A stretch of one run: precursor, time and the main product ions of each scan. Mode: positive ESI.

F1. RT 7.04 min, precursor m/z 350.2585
dominant | 331.2121	350.2603
major | 91.0535	231.1366	313.2033	313.2670
minor | 85.1037	135.1152	203.1255	212.1291

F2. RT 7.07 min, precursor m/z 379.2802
dominant | 379.2776
minor | 244.1474	251.1408	263.2419	294.1486	297.1555	339.2216	355.1636	358.2360	377.2603

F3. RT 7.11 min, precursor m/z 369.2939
dominant | 369.2965
minor | 81.0739	116.0712	132.1017	133.1033	164.0373	265.2686	281.1639	321.2152	367.2731

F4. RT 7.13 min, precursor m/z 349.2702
dominant | 349.2695
minor | 96.0911	181.1361	184.0735	303.8898	333.2872	339.2155	343.2005	347.1136
trace | 172.0416

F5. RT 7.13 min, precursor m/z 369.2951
dominant | 369.2905
major | 367.2076
minor | 93.0725	109.1023	116.0653	123.1156	305.3757	307.1663	339.2487	367.1533

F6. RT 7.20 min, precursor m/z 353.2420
dominant | 353.2447
major | 351.2847
minor | 77.0090	107.0569	173.1321	216.9173	218.8705	337.0644	337.1988	349.3116

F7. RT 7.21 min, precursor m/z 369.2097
dominant | 369.2082
major | 83.0863	117.0703	129.9900	132.0156	157.0814	233.0859	336.3288	338.2375	341.2025

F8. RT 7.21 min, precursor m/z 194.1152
dominant | 194.1140
major | 135.0455
minor | 131.9547	147.1170	176.0817	178.0525

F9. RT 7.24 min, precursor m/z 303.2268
dominant | 303.2290
minor | 107.0714	109.0994	113.1307	119.0899	120.0772	127.1502	181.1457	183.1706	220.2166

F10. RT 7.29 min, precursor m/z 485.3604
dominant | 485.3572
minor | 162.1110	313.2725	399.2863	403.2478
trace | 155.0125	314.2895	372.2646	373.7253	391.3315

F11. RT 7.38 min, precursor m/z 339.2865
dominant | 339.2861
major | 337.1029
minor | 337.2678
trace | 109.9895	151.1520	207.7637	294.1791	307.2292	321.2114	331.2159

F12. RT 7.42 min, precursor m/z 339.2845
dominant | 339.2852
major | 337.1025	337.2720
minor | 153.1610
trace | 100.1121	181.1549	195.1805	254.8635	303.2975	321.3063

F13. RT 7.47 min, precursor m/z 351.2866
dominant | 351.2867
trace | 349.2705

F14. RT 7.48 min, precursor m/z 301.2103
dominant | 301.2102
major | 258.2481
minor | 240.2429	257.2495	259.2402	275.2610	276.2615
trace | 86.0715	255.1952	277.2539

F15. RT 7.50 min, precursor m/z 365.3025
dominant | 365.3018
major | 363.2859
trace | 165.0108	193.0343	194.0381	199.1268	241.0601	301.7153	352.9507	363.1838

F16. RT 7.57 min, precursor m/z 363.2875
dominant | 363.2858
minor | 347.2648
trace | 123.1162	151.0947	185.2149	194.1206	222.0755	299.2870	340.2202	361.2879

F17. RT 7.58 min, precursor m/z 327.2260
dominant | 327.2248
minor | 153.1311	195.1745	265.2522	266.2552	284.2617	284.8100	308.8969	311.2987
trace | 248.2409

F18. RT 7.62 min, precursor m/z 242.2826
dominant | 242.2816
minor | 85.1030	212.1064

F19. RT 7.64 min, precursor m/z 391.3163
dominant | 389.3058	391.3144
major | 389.2450
minor | 130.9317	149.1078	321.3385	345.1351	346.1237	367.1852	377.3066

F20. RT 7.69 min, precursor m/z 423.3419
dominant | 423.3429
major | 421.2289
minor | 267.0167	355.2133	381.0352	385.2243	421.2840
trace | 80.9499	265.2555	303.1310

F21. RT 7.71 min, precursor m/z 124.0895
dominant | 124.0882
minor | 116.9709

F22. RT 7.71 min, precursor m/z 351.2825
dominant | 111.1150	157.1145	181.0458	184.0735	281.7180	313.2940	349.2046	349.2802
major | 143.1053	309.2391

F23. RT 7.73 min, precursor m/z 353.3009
dominant | 353.3006
major | 331.3017
minor | 95.0154	97.1007	117.0732	184.0778	264.2701	313.2848	349.3098	351.2876

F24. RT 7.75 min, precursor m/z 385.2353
dominant | 385.2316
major | 383.2796
minor | 81.0716	111.1175	130.0889	275.2645	313.0115	338.3356	368.3106	383.3131

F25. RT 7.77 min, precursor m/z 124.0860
dominant | 124.0862
major | 123.0910
minor | 124.0375

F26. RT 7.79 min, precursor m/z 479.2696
dominant | 479.2713
minor | 135.1172	140.8646	213.0478	310.3079	351.2703	403.2341	409.2550	444.9119	477.2733

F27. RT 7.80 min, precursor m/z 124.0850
dominant | 124.0874
minor | 85.5221

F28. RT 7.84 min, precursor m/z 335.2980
dominant | 81.0782	109.1025	292.9766	333.1570
major | 90.9799	123.1140	125.1353	126.1351	277.1340	301.1567

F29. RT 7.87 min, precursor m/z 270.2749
dominant | 123.1153	213.1002
major | 85.1030	95.0834	111.1174	249.0152	252.2682

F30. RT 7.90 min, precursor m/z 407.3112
dominant | 407.3090
minor | 125.0560	129.1009	162.1301	175.1501	184.0733	200.9547	208.9321	346.2306	405.2944

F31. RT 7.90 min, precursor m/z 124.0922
dominant | 107.0639	115.9644	116.9557

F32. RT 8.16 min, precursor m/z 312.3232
dominant | 312.3258
minor | 81.0700	155.0820	176.9214	183.1124	184.8874	226.9497	242.8542	247.2371	272.2844

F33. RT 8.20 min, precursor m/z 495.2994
dominant | 495.3049
minor | 205.9296	229.0493	248.8852	374.1320	401.8696	404.7560	413.1982	435.8295	436.2727

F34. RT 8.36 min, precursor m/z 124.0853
dominant | 124.0863
trace | 83.0636	101.9496	115.9630	116.9596	118.9053

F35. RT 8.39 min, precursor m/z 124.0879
dominant | 124.0870
minor | 83.0637
trace | 84.0584	97.8774	115.9627

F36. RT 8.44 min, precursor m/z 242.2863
dominant | 85.1032	173.9943	184.1109	201.1094	235.8794
major | 169.9920

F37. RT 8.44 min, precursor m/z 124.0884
dominant | 124.0859
trace | 83.0634	84.0577	107.0609	115.9626	116.9723

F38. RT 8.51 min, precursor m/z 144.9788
dominant | 121.9655
major | 131.9628	144.9811
minor | 123.9623
trace | 122.9683	135.9622

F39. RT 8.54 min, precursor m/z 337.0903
dominant | 95.0868	132.9849	177.1086	211.0818	251.0432	298.3111	311.8970	316.1490
major | 200.9482	321.2949

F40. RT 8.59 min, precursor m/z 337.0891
dominant | 81.0714	121.1008	140.0710	200.9509	201.0090	202.1347	208.9070	221.2228	255.1323	294.2869

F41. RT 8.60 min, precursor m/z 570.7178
dominant | 568.5664	570.7231
major | 244.1626	264.2629	300.2848	307.9621	344.7843
minor | 195.0998	342.7654	360.3249

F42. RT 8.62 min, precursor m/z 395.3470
dominant | 395.3464
major | 226.9585
minor | 90.9764	184.8872	328.8108	346.7838	347.7890	352.3735	372.7401	393.2062

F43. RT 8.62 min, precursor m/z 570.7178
dominant | 570.7197
major | 300.2859	568.5621
minor | 184.8827	264.2708	270.2695	282.2803	389.2494	482.7700	566.1495

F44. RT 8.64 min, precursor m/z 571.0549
dominant | 568.5683	571.0524
major | 184.8877	190.9035	262.8626	282.2738	301.2866	311.2870	529.7257	567.3705

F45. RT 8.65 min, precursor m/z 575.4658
dominant | 80.9477	107.9708	184.8897	200.9553	243.9389	260.9425	346.7877	475.2838	572.3873	573.3591

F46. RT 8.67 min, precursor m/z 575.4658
dominant | 575.4670
major | 573.5048
minor | 200.9440	295.2027	295.2259	307.0494	346.7766	364.1328	411.2810	553.8596

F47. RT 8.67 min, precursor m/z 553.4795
dominant | 550.6304	551.6323
minor | 80.9508	125.1289	133.1047	184.8838	281.2458	298.3489	346.7853	550.5697

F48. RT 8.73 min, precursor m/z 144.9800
dominant | 121.9658
major | 131.9599	144.9800
minor | 123.9647
trace | 103.1104	104.0518	124.0904

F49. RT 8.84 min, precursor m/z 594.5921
dominant | 264.2643
major | 236.2334	252.2703	265.2679	576.5735	577.5736	591.0753
minor | 284.8076	300.2848	310.3119

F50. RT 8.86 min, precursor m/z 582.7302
dominant | 117.0851	148.1065	157.1089	184.8839	248.8576	278.2854	280.2636	299.1389	320.8856	467.7895

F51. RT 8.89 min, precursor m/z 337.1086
dominant | 83.0890	169.0392
major | 105.0437	113.0582	121.1053	167.0411	225.0411	238.0985	266.9906	335.2164

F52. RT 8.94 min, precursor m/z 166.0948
dominant | 166.0979
major | 124.0851	125.0689
minor | 80.9457	115.9653	151.0449

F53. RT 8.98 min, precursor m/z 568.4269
dominant | 282.2785	310.3097	565.5637
major | 283.2814	299.3035	311.3152	566.5717
minor | 281.2960	300.2906	327.3342

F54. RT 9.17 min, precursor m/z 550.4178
dominant | 550.4169
major | 145.1011	179.0860	182.1108	298.3497	299.3475	547.4788
minor | 93.0716	183.1152	548.4023

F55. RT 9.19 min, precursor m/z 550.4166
dominant | 550.4166
major | 119.0833	131.0880	135.1149	160.1210	195.0923	197.1304	209.1276	298.3555	459.3662

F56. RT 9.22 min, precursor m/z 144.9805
dominant | 121.9663
major | 144.9795
minor | 131.9620
trace | 123.9633

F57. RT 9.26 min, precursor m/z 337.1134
dominant | 82.9489	90.9712	99.0851	107.0884	121.0971	125.1295	161.0905	200.9506	289.1660	335.1799

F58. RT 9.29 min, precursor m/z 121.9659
dominant | 121.9651
major | 122.0984
minor | 122.0758
trace | 122.0614

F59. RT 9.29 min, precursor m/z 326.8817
dominant | 90.9781	158.9621
minor | 190.9001	233.8900	251.9002	261.8843	263.8931	279.9021	281.0683	316.2009

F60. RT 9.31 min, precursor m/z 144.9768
dominant | 121.9654
major | 144.9804
minor | 122.9669	131.9615
trace | 123.9625

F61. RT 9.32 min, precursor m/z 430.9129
dominant | 226.9515
major | 90.9790	158.9606	165.0906	429.3688
minor | 190.8997	284.8118	355.3281	429.1896	429.2812

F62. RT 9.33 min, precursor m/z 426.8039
dominant | 90.9781
major | 190.9024	226.9469
minor | 175.0801	175.1443	184.8891	242.2823	258.8834	320.8165	425.2880

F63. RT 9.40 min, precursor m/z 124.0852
dominant | 124.0868
trace | 77.0417	83.0617	106.0659

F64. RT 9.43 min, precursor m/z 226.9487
dominant | 90.9777
major | 158.9620
minor | 119.9741	143.9380	143.9597	161.9649	184.9826	202.0993	204.9882	226.9515

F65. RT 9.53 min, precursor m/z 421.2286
dominant | 146.9823	166.9899	215.1768	321.1427	348.1906	352.8876	418.9508	419.1834
major | 115.9682	226.9428

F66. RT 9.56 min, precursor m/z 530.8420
dominant | 226.9498
minor | 90.9773	120.9857	158.9587	272.1599	294.9456	427.3036	481.9866	523.7203	529.3242

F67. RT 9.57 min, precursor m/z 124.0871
dominant | 124.0872
trace | 108.0627

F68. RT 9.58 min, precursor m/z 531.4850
dominant | 531.4839
major | 226.9480
minor | 90.9761	158.9621	227.9520
trace | 273.0200	307.9846	318.8703	349.0703	529.3345

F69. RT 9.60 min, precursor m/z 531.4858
dominant | 531.4852
major | 158.9615	226.9488
minor | 90.9776	227.9539
trace | 362.9205	396.9144	420.7990	465.0096	529.5190

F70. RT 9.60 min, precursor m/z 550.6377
dominant | 298.3472	548.4995
major | 106.9618	188.1275	206.1564	215.1837	226.9531	296.3281	299.3489	309.2382

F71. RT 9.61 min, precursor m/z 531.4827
dominant | 226.9483	531.4843
major | 90.9789	158.9655
minor | 200.9469	362.9258	529.3663
trace | 108.9692	226.8835	364.9895

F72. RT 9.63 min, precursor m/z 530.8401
dominant | 226.9507
major | 90.9772
minor | 136.0474	158.9662	190.8981	210.9064	227.9356	302.7900	326.9039	362.9207

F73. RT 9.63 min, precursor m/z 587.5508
dominant | 264.2705	587.5488
major | 158.9660	216.9192	282.2756	570.5184
minor | 226.9541	265.2743	352.8966	451.0001

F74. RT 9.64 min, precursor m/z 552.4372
dominant | 550.6289
minor | 298.3429	460.3655	550.5677
trace | 81.0325	135.1171	167.0876	282.8869	492.4273	549.4634

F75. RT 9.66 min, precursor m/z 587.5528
dominant | 170.0389	207.0249	216.9180	217.0870	226.9504	264.2690	265.2710	282.2759	570.5220
major | 323.1776

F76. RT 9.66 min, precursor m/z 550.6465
dominant | 80.9483	121.9553	216.9252	256.9563	284.2907	298.3408	345.2331	372.8321	460.3690	512.4390

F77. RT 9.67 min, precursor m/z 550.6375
dominant | 298.3483
major | 80.9487	93.0716	141.0766	215.1733	226.9492	342.8960	460.3683	464.9210	547.4029

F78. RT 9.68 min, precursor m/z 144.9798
dominant | 121.9655
major | 144.9820
minor | 123.9635	131.9621
trace | 117.9786

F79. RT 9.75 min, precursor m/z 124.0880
dominant | 124.0870
trace | 83.0608

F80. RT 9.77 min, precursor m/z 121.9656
dominant | 121.9652
minor | 93.0704	105.0682

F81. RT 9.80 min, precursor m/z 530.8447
dominant | 226.9511
major | 158.9624
minor | 90.9753	154.0559	156.9492	184.8953	304.8412	341.1839	417.0204	513.5233

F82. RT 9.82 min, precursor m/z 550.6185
dominant | 298.3465
major | 197.1340	216.9197	217.0774	264.2720	265.2816	289.2986	299.3415	380.9703	548.6243

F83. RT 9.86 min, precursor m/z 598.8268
dominant | 226.9485
major | 158.9612	294.9384	362.9278
minor | 90.9772	227.9633	272.9179	430.9096	460.8833	534.1758

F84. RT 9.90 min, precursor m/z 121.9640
dominant | 121.9646
major | 107.0751

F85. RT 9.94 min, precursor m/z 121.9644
dominant | 121.9649
minor | 94.0679

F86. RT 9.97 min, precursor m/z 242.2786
dominant | 242.2825
minor | 85.0995	90.9770	125.9787	133.0983	148.0960
trace | 173.0214	176.0618	210.8891	228.8935

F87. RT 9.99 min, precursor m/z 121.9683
dominant | 121.9656
minor | 83.9190

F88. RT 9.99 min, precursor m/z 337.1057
dominant | 90.9676	132.9822	135.0028	226.9497	267.9810	268.9562	294.1979

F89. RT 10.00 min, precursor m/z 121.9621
dominant | 121.9670
minor | 120.9864	122.0708	122.0953

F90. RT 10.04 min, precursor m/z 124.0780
dominant | 79.0577	83.0650
major | 96.0806	107.0613

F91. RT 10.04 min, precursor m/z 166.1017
dominant | 124.0881
major | 125.0872
minor | 83.0610	124.0605	147.0860	148.0831	149.0789	151.0984

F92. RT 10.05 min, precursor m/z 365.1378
dominant | 158.9613	226.9475	365.1331
major | 90.9783
minor | 129.9837	159.9646	184.8831	227.9526	235.0939	360.2965

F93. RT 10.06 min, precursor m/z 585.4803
dominant | 585.4882
major | 226.9485	582.3489	582.4525	583.3629
minor | 216.9218	405.9941	421.0046	537.4615	583.4752

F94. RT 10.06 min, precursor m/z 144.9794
dominant | 121.9657
major | 144.9813
minor | 123.9641	131.9617
trace | 122.9718

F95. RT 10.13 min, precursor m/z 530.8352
dominant | 226.9500
major | 90.9778	158.9630
minor | 227.9543	336.9328	362.9238
trace | 270.9716	461.1285	462.1740	465.0001

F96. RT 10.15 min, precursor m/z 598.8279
dominant | 226.9482
major | 158.9631	362.9264	430.9131
minor | 90.9777	229.0038	229.1312	294.9359	362.8552	363.9409

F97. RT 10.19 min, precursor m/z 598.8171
dominant | 226.9501
major | 158.9634	362.9219
minor | 90.9800	127.8844	159.9646	258.8405	294.9373	460.9900	596.5965

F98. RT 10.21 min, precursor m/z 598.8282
dominant | 226.9504
major | 90.9789	362.9250
minor | 158.9603	197.0121	227.9529	253.1373	368.9536	430.9115	532.9973

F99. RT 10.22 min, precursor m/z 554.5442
dominant | 551.6329
major | 552.6382	554.5467
minor | 148.9873	158.9590	226.9516	336.9330	536.4920	536.5508	537.5421

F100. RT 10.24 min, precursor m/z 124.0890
dominant | 124.0869
trace | 83.0631	84.0806

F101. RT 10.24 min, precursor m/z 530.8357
dominant | 226.9490
major | 90.9781	158.9641
minor | 227.9541	284.2723	297.0606	329.0117	350.2415	362.9069	529.2735

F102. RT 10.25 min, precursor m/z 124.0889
dominant | 124.0865
trace | 82.0675	83.0586	85.0770	108.0802

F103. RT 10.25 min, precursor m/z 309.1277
dominant | 309.1273
minor | 81.0687	109.1026	140.9680	172.9624	240.9726	246.0999	268.3018	307.1460	307.2245

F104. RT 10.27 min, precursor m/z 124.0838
dominant | 124.0863
trace | 83.0624	84.0643	107.0646	121.9612

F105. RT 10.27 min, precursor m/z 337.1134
dominant | 135.0018	270.9816
major | 169.0361	198.9927	266.9809	269.0681	296.1528	320.1323	335.0159	335.2288

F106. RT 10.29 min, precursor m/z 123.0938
dominant | 123.0913
minor | 82.9419	94.0655	107.0592

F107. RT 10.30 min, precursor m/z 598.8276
dominant | 226.9482
major | 90.9782	158.9621	228.9514	294.9346	362.9232
minor | 326.8838	430.9153	595.4623	596.3766

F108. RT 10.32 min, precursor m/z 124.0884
dominant | 124.0862
trace | 83.0639	107.0651

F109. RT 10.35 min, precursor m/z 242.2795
dominant | 242.2811
minor | 107.9665
trace | 85.1041	90.9761	100.1081	184.0652	184.9544	220.8692	225.0792

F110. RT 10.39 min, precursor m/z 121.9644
dominant | 121.9666
minor | 83.0640

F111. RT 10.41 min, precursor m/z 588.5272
dominant | 588.5225
major | 90.9762	558.0038
minor | 158.9543	352.9638	398.9612	454.9612	510.9561	586.8948	586.9585

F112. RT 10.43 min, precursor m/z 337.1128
dominant | 132.9840
major | 134.9999	177.0872	200.9489	241.0416	267.0945	271.0755	272.2090	335.2080	335.2689

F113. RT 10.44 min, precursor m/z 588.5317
dominant | 588.5263
minor | 226.9529	264.2651	305.2405
trace | 90.9788	217.9244	273.1570	276.9293	480.9617	582.2540

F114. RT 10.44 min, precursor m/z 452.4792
dominant | 452.4770
minor | 90.9805	120.9661	199.0361	216.8717	221.0456	257.2602	271.0208	329.0988	450.3340

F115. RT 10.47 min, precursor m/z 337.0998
dominant | 337.1021
minor | 133.9799	209.1190	269.0799
trace | 132.9851	135.0015	269.9701	335.1578	335.2073

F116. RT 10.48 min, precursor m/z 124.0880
dominant | 124.0866
trace | 83.0619	84.0594

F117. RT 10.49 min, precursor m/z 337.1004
dominant | 337.1023
minor | 132.9698	136.1101	177.1231	180.1717	203.0618	256.2576	289.1100
trace | 335.2755

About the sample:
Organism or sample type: Homo sapiens
Mass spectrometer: impact
Material: feces
Method: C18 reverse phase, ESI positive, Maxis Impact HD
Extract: ethanol-water (9:1)
Time: day 6
Clinical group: healthy
Data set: Malawi Legume Study
Repository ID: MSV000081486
